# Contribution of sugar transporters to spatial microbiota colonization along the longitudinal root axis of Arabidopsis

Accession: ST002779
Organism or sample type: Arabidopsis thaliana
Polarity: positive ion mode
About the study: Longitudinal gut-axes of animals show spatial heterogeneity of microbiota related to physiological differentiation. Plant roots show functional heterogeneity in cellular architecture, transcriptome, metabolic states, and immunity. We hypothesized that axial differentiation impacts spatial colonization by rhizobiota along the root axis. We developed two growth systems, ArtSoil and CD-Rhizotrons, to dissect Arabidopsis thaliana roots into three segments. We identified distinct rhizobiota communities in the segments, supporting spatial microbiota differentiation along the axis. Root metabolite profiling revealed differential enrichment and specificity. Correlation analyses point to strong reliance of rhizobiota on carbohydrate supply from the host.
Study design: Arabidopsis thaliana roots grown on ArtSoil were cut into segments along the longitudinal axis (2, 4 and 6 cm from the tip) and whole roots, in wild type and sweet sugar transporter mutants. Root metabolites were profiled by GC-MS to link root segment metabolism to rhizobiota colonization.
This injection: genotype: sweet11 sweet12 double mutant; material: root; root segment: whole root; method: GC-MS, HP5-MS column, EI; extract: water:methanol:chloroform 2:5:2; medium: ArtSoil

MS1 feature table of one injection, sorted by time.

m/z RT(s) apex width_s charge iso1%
139.1 1012 3.5e3 2 - -
164.1 1012 3.3e3 2 - -
111.1 1012 3.1e3 6 - -
137.0 1012 2.8e3 2 - -
124.1 1012 2.8e3 4 - -
337.2 1012 1.8e4 1 1 29
262.2 1012 1.0e4 1 1 24
83.1 1012 6.0e3 6 - -
110.1 1012 4.8e3 5 - -
68.0 1012 4.7e3 2 - -
178.1 1012 4.6e3 2 - -
229.1 1012 3.5e3 2 - -
163.0 1012 2.5e3 2 - -
117.0 1014 2.0e4 5 1 12
339.3 1014 1.9e4 2 1 31
129.0 1014 1.5e4 7 - -
145.0 1014 8.5e3 6 - -
132.0 1014 5.1e3 6 - -
84.0 1014 4.5e3 7 - -
222.2 1014 3.9e3 2 - -
98.1 1014 3.9e3 5 - -
185.0 1014 3.8e3 4 - -
199.1 1014 3.8e3 4 - -
264.2 1014 3.6e3 2 - -
180.1 1014 2.7e3 2 - -
160.0 1014 4.0e3 2 - -
262.2 1014 6.1e3 2 1 28
106.0 1014 2.5e3 3 - -
67.0 1015 1.2e4 2 - -
337.2 1015 1.1e4 2 1 28
81.1 1015 1.1e4 3 - -
80.0 1015 7.8e3 2 - -
109.1 1015 6.4e3 3 - -
150.1 1015 5.2e3 2 - -
123.1 1015 4.0e3 4 - -
173.0 1015 3.3e3 2 - -
178.1 1015 3.3e3 2 - -
164.1 1015 2.5e3 2 - -
95.1 1015 1.4e4 2 - -
93.1 1015 1.0e4 2 - -
